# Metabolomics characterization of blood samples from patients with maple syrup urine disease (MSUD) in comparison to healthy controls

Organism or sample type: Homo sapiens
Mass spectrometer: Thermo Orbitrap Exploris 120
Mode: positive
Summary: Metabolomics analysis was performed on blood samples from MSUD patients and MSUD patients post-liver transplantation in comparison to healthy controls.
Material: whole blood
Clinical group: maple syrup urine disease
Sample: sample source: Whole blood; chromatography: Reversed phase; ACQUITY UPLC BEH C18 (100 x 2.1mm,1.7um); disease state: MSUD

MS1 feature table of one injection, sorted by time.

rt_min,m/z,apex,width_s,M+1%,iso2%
1.82,425.1936,1.3e5,5,-,-
1.82,327.1204,1.2e5,4,-,-
1.83,405.2847,6.7e5,8,24,-
1.83,213.6004,2.6e5,5,-,-
1.83,277.1281,2.5e5,4,-,-
1.83,414.2486,2.1e5,9,-,-
1.83,299.1100,1.8e5,4,-,-
1.83,90.0084,1.6e5,2,-,-
1.83,313.2010,1.6e5,5,-,-
1.83,857.4708,1.4e5,2,-,-
1.83,274.2013,1.3e5,3,-,-
1.83,112.5198,2.6e5,6,-,-
1.83,527.3176,1.6e5,10,-,-
1.83,492.2366,1.5e5,5,-,-
1.83,482.3606,1.3e5,14,-,-
1.84,269.1285,3.1e5,4,-,-
1.84,271.1904,1.8e5,6,-,-
1.84,277.2162,1.7e5,12,-,-
1.84,126.9721,1.7e5,18,-,-
1.84,211.1692,1.6e5,7,-,-
1.84,492.2722,1.5e5,4,-,-
1.84,426.3743,1.3e5,3,-,-
1.84,349.1995,1.3e5,6,-,-
1.84,113.0169,3.7e5,14,-,-
1.84,352.2250,2.6e5,4,-,-
1.84,266.1516,2.5e5,4,-,-
1.84,332.3312,2.2e5,3,-,-
1.84,412.3421,1.9e5,3,-,-
1.84,516.2715,1.7e5,2,-,-
1.84,120.0257,1.5e5,4,-,-
1.84,460.2906,1.5e5,6,-,-
1.84,457.2339,1.3e5,1,-,-
1.84,428.3645,9.9e5,3,-,-
1.84,194.0812,8.2e5,4,-,-
1.84,330.3367,1.5e5,2,-,-
1.85,496.3399,5.6e5,16,-,-
1.85,304.2999,5.0e5,3,-,-
1.85,250.1777,3.1e5,5,-,-
1.85,404.2642,2.9e5,9,-,-
1.85,358.2588,2.2e5,15,-,-
1.85,381.1674,1.8e5,9,-,-
1.85,273.2537,1.8e5,4,-,-
1.85,577.3197,1.6e5,10,-,-
1.85,408.2591,1.6e5,5,-,-
1.85,178.9907,1.5e5,20,-,-
1.85,432.2958,1.4e5,15,-,-
1.85,279.0934,6.5e5,4,-,-
1.85,450.3578,6.3e5,3,31,-
1.85,526.3141,5.2e5,13,-,-
1.85,109.5219,4.3e5,19,-,-
1.85,77.9988,2.8e5,16,-,-
1.85,372.2744,2.4e5,12,-,-
1.85,98.0137,2.4e5,10,-,-
1.85,315.0841,2.1e5,4,-,-
1.85,415.3613,1.7e5,2,-,-
1.85,307.1904,1.6e5,7,-,-
1.85,337.2371,1.3e5,13,-,-
1.85,132.0353,1.2e5,2,-,-
1.86,402.3486,4.0e5,3,-,-
1.86,550.2334,2.9e5,3,-,-
1.86,365.2320,2.3e5,13,-,-
1.86,365.1725,1.6e5,8,-,-
1.86,470.2239,1.4e5,2,-,-
1.86,221.1536,1.3e5,1,-,-
1.86,203.2005,1.3e5,4,-,-
1.86,155.9931,1.4e5,3,-,-
1.86,305.3032,1.4e5,2,-,-
1.86,857.3703,1.2e5,2,-,-
1.87,452.3736,7.5e5,3,26,-
1.87,99.0139,6.4e5,3,-,-
1.87,522.2652,2.2e5,5,64,-
1.87,402.2850,2.2e5,11,-,-
1.87,432.3108,2.0e5,4,-,-
1.87,401.1569,1.9e5,6,-,-
1.87,284.3311,1.9e5,3,-,-
1.87,534.3187,1.8e5,5,-,-
1.87,233.1536,1.7e5,9,-,-
1.87,493.2433,1.5e5,4,-,-
1.87,356.2432,1.5e5,13,-,-
1.87,193.1587,1.4e5,3,-,-
1.87,560.3343,1.3e5,5,-,-
1.87,360.2744,1.2e5,10,-,-
1.87,414.3579,6.7e5,3,-,-
1.87,472.2391,6.5e5,3,54,-
1.87,111.5221,5.9e5,12,-,-
1.87,131.9744,4.4e5,17,-,-
1.87,450.3215,4.2e5,4,31,-
1.87,507.2603,3.6e5,4,52,-
1.87,167.9985,2.8e5,17,-,-
1.87,430.3799,2.7e5,2,-,-
1.87,225.1849,1.6e5,12,-,-
1.87,258.2064,1.5e5,8,-,-
1.87,223.1693,1.5e5,15,-,-
1.87,494.2522,1.5e5,4,-,-
1.87,498.2551,1.4e5,4,-,-
1.87,155.9927,1.3e5,4,-,-
1.87,538.3508,1.3e5,4,-,-
1.88,378.2405,1.0e6,4,26,-
1.88,369.2038,7.9e5,4,-,-
1.88,454.3893,6.9e5,2,-,-
